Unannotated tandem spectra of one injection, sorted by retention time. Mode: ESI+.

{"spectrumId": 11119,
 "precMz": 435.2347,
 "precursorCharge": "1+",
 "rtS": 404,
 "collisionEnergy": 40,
 "x": [435.2329,112.8951,114.8923,209.1350,217.7920],
 "RelativeIntensity": [100,3,1,1,1]}

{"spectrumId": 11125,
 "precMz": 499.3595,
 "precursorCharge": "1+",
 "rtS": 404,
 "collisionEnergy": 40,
 "x": [177.0880,193.1193,179.1037,309.2020,441.3178,163.0707,96.0562,325.2312,209.1514,178.0907],
 "RelativeIntensity": [100,82,65,50,24,16,10,9,9,7]}

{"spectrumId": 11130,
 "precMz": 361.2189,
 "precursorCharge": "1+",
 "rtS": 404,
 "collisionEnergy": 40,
 "x": [361.2185,361.3849,361.4301],
 "RelativeIntensity": [100,1,1]}

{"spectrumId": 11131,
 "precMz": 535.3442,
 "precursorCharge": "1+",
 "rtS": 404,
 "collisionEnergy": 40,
 "x": [535.3441,299.0621,112.8959,477.3060,114.8929,303.0406,73.0469,139.9143,149.0443,195.0045],
 "RelativeIntensity": [100,3,2,1,1,1,1,1,1,1]}

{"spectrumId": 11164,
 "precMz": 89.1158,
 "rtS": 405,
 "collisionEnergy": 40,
 "x": [72.0448,89.1159,72.0814],
 "RelativeIntensity": [100,74,8]}

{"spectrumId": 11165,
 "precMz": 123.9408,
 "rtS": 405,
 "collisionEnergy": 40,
 "x": [81.0704,83.0490,95.0864,79.0541],
 "RelativeIntensity": [100,43,34,31]}

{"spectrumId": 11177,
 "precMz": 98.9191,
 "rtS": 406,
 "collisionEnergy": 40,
 "x": [98.9195,57.0705,58.0651,71.0614,70.0650,81.0697],
 "RelativeIntensity": [100,52,28,25,23,23]}

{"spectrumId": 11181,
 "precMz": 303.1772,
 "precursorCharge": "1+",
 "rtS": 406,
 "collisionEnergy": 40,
 "x": [303.1772,91.0544,112.8962],
 "RelativeIntensity": [100,1,1]}

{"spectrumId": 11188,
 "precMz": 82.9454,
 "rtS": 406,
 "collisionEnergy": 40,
 "x": [55.0548,82.9454,53.0029,53.0392,71.0298,56.0581,80.0584],
 "RelativeIntensity": [100,16,4,4,3,2,2]}

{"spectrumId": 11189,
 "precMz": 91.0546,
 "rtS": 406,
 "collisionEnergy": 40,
 "x": [91.0545,65.0390,52.3197],
 "RelativeIntensity": [100,19,2]}

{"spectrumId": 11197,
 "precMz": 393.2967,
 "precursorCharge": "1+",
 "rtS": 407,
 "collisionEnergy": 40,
 "x": [393.3011,134.0958,149.0234,303.0775,150.0267,281.1711,57.0709,114.8933,322.2569,338.0916],
 "RelativeIntensity": [100,6,3,2,2,2,1,1,1,1]}

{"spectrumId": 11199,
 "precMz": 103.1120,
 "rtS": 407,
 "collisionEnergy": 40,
 "x": [61.0846,60.0813,58.0658,75.1005,60.0445,74.0967,61.0487],
 "RelativeIntensity": [100,99,7,5,4,4,3]}

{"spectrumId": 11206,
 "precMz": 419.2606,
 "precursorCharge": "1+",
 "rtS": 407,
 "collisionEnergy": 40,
 "x": [419.2604,419.0504,418.9929],
 "RelativeIntensity": [100,1,1]}

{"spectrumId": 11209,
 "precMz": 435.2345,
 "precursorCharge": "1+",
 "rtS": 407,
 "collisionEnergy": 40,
 "x": [435.2329,112.8954,114.8930,124.9991,216.9194,86.0963,209.1349],
 "RelativeIntensity": [100,3,1,1,1,1,1]}

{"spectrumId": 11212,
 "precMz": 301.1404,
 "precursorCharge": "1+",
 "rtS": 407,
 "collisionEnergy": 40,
 "x": [301.1416,98.9183,114.8934,88.0753,96.9215,70.0651,282.2760,57.0698,284.2981,236.0507],
 "RelativeIntensity": [100,6,4,3,3,3,3,2,2,2]}

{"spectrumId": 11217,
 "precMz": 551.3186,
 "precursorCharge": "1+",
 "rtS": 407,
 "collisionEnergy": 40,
 "x": [551.3242,112.8960,114.8925,184.0751,333.8374,327.0769,284.2977,86.0969,231.9144,194.9234],
 "RelativeIntensity": [100,20,11,5,4,4,4,4,3,3]}

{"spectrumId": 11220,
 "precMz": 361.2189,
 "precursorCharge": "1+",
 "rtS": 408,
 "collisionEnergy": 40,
 "x": [361.2185,361.3856,361.4287,361.0034],
 "RelativeIntensity": [100,1,1,1]}

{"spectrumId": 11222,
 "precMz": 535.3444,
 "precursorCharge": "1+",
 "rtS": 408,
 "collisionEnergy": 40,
 "x": [535.3441,112.8951,299.0615,477.3077,281.0519,114.8924,73.0471,167.0552,139.9131],
 "RelativeIntensity": [100,2,2,2,1,1,1,1,1]}

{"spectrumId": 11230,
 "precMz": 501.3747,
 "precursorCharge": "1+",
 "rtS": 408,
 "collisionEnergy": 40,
 "x": [193.1195,383.2751,251.1611,179.1041,177.0872,88.1119,501.3712,441.3154,309.2038,209.1498],
 "RelativeIntensity": [100,66,56,39,31,18,18,17,16,14]}

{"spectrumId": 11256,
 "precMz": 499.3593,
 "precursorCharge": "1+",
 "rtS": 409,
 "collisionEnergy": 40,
 "x": [177.0881,193.1194,179.1038,309.2024,441.3170,163.0724,96.0556,325.2329,310.2072,112.8956],
 "RelativeIntensity": [100,75,66,49,25,16,10,9,7,7]}

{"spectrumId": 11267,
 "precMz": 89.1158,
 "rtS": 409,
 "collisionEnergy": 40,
 "x": [72.0448,89.1159,72.0815,73.0493],
 "RelativeIntensity": [100,82,11,4]}

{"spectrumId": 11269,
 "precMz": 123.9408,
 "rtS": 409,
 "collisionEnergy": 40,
 "x": [81.0703,83.0498,80.0492],
 "RelativeIntensity": [100,44,35]}

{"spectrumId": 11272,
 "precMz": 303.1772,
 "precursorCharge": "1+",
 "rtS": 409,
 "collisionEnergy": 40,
 "x": [303.1770,91.0546,112.8957,81.0706,135.1165,93.0702],
 "RelativeIntensity": [100,2,1,1,1,1]}

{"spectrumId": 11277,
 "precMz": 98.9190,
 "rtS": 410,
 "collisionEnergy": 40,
 "x": [98.9187,56.0502],
 "RelativeIntensity": [100,31]}

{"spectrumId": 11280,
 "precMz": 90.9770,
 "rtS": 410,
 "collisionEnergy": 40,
 "x": [65.0389,65.1537,63.4424,73.5077,78.7368,84.9208],
 "RelativeIntensity": [100,11,10,10,10,9]}

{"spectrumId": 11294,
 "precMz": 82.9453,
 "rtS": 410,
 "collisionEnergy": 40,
 "x": [55.0548,82.9453,53.0026,56.0499,53.0392,56.0580],
 "RelativeIntensity": [100,21,6,3,3,2]}

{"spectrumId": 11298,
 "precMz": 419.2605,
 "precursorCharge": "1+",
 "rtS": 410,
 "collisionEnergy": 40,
 "x": [419.2605,419.4653,418.9932],
 "RelativeIntensity": [100,1,1]}

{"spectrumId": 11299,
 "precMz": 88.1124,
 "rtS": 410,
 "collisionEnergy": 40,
 "x": [88.1123,72.0448,70.0655,55.0546,60.0448],
 "RelativeIntensity": [100,6,3,2,1]}

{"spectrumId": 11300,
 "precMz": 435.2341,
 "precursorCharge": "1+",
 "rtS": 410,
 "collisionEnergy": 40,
 "x": [435.2315,112.8958,114.8923,86.0967,303.0712,124.9990,337.2334],
 "RelativeIntensity": [100,3,1,1,1,1,1]}

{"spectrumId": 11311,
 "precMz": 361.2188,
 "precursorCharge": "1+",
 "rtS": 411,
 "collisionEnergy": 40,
 "x": [361.2184,361.3853,361.4304,361.0034],
 "RelativeIntensity": [100,1,1,1]}

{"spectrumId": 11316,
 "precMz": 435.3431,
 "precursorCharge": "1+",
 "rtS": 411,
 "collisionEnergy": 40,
 "x": [435.3460,112.8957,114.8932,337.2321,303.0223],
 "RelativeIntensity": [100,13,7,4,3]}

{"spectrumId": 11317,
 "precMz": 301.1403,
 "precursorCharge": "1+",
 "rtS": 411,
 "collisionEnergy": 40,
 "x": [301.1426,98.9183,88.0749,70.0654,114.8928,96.9215,57.0701,282.2754,112.8955],
 "RelativeIntensity": [100,7,5,4,4,4,3,2,2]}

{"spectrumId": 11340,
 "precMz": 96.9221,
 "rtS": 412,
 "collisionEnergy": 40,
 "x": [96.9220,79.0545,55.0549,69.0705,67.0548],
 "RelativeIntensity": [100,36,34,21,9]}

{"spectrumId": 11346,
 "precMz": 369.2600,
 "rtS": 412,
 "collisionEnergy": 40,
 "x": [179.1036,253.1768,369.2588,193.1188,177.0878,96.0559,309.2052,195.1344,251.1605,180.1062],
 "RelativeIntensity": [100,31,31,20,18,11,10,8,6,6]}

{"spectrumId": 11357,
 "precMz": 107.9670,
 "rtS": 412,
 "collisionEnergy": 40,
 "x": [67.0548,81.0704,79.0539,93.0576],
 "RelativeIntensity": [100,40,16,15]}

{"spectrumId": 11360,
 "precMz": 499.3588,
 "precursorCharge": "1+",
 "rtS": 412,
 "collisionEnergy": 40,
 "x": [177.0879,193.1192,179.1037,309.2024,441.3184,163.0719,96.0561,112.8958,325.2361,209.1508],
 "RelativeIntensity": [100,74,65,46,18,14,11,9,7,6]}

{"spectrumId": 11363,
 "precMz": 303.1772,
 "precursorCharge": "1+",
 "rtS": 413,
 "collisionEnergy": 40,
 "x": [303.1768,91.0544,112.8958,212.2360],
 "RelativeIntensity": [100,2,1,1]}

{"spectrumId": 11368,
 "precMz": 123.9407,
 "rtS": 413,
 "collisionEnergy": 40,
 "x": [81.0704,99.7779],
 "RelativeIntensity": [100,76]}

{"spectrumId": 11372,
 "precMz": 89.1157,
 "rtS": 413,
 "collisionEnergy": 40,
 "x": [72.0448,89.1161,72.0811],
 "RelativeIntensity": [100,87,7]}

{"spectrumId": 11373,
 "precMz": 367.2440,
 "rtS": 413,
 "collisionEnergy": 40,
 "x": [177.0880,309.2021,179.1036,193.1196,163.0726,96.0558,178.0898,55.0296,310.2045,139.9149],
 "RelativeIntensity": [100,39,33,28,23,9,6,5,4,4]}

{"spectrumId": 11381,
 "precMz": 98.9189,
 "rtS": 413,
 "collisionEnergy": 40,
 "x": [98.9190,58.0658,69.0338,58.0294,66.0623],
 "RelativeIntensity": [100,25,16,15,13]}

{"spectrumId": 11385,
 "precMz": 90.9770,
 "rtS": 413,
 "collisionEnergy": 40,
 "x": [65.0390,82.2033],
 "RelativeIntensity": [100,10]}

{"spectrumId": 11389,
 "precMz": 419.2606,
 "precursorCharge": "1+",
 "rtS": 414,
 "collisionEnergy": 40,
 "x": [419.2604,419.4654,418.9929],
 "RelativeIntensity": [100,1,1]}

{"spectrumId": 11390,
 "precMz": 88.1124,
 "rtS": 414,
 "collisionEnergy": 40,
 "x": [88.1124,72.0449,70.0657,55.0547,53.0025],
 "RelativeIntensity": [100,5,2,1,1]}

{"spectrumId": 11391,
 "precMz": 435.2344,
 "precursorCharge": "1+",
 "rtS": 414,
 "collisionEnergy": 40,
 "x": [435.2326,112.8960,114.8926,303.0848],
 "RelativeIntensity": [100,2,1,1]}

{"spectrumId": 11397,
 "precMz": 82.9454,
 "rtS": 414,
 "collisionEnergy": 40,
 "x": [55.0547,82.9453,53.0028,53.0393,56.0583,56.0499],
 "RelativeIntensity": [100,26,6,5,3,3]}

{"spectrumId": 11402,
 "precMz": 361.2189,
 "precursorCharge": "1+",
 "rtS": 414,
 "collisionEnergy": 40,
 "x": [361.2186,361.3853,361.4308],
 "RelativeIntensity": [100,1,1]}

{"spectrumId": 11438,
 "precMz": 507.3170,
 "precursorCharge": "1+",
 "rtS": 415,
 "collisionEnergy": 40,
 "x": [80.9482,449.3591,450.3631,112.8958,449.4995,104.1070],
 "RelativeIntensity": [100,45,11,3,2,2]}

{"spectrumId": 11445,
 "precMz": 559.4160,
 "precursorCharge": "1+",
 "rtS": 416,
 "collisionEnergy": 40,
 "x": [177.0880,193.1194,179.1036,309.2027,441.3165,163.0726,442.3201,96.0562,325.2329,209.1490],
 "RelativeIntensity": [100,82,65,56,50,15,9,8,7,7]}

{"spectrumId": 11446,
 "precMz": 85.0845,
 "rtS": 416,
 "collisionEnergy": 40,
 "x": [67.0545,69.0706,57.0704,58.0659],
 "RelativeIntensity": [100,59,42,38]}

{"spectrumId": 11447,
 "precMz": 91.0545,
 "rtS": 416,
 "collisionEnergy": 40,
 "x": [91.0545,65.0391,63.0247],
 "RelativeIntensity": [100,18,1]}

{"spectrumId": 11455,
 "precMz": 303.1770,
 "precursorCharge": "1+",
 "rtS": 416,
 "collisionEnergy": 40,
 "x": [303.1771,91.0544,58.0659,212.2374],
 "RelativeIntensity": [100,4,1,1]}

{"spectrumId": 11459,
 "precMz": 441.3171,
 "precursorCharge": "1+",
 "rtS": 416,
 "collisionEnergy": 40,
 "x": [193.1192,179.1036,441.3163,325.2330,209.1505,96.0557,194.1219,177.0875,191.1031,195.1345],
 "RelativeIntensity": [100,54,24,14,13,10,6,6,6,5]}

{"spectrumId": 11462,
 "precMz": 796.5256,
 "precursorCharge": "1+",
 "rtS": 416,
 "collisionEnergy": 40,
 "x": [162.9553,86.0967,737.4513,71.0734,796.5252,184.0736,738.4506,56.0499,212.9192,303.0371],
 "RelativeIntensity": [100,90,24,20,11,7,6,5,5,5]}

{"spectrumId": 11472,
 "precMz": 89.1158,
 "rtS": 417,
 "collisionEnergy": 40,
 "x": [89.1160,72.0449,72.0814],
 "RelativeIntensity": [100,91,9]}

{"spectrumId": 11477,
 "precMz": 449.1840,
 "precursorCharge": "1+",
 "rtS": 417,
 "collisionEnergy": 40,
 "x": [337.2338],
 "RelativeIntensity": [100]}

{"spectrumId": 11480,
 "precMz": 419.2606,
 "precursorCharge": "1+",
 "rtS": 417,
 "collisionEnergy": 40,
 "x": [419.2605,419.0506,418.9933],
 "RelativeIntensity": [100,1,1]}

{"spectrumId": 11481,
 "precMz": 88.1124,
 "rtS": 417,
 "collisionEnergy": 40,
 "x": [88.1124,72.0447,70.0655,55.0548,53.0029],
 "RelativeIntensity": [100,5,2,1,1]}

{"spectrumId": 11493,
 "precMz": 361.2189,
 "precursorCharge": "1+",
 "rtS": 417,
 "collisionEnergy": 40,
 "x": [361.2186,361.4303,361.3885],
 "RelativeIntensity": [100,1,1]}

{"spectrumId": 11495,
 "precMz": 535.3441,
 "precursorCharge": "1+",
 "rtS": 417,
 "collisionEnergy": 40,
 "x": [535.3439,299.0605,477.2985,450.3621,112.8951,73.0467,281.0525],
 "RelativeIntensity": [100,2,2,1,1,1,1]}

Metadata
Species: Homo sapiens
Acquired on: Thermo Orbitrap Exploris 120
This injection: method: positive ion mode, C18; material: whole blood; chromatography: Reversed phase; ACQUITY UPLC BEH C18 (100 x 2.1mm,1.7um)
Data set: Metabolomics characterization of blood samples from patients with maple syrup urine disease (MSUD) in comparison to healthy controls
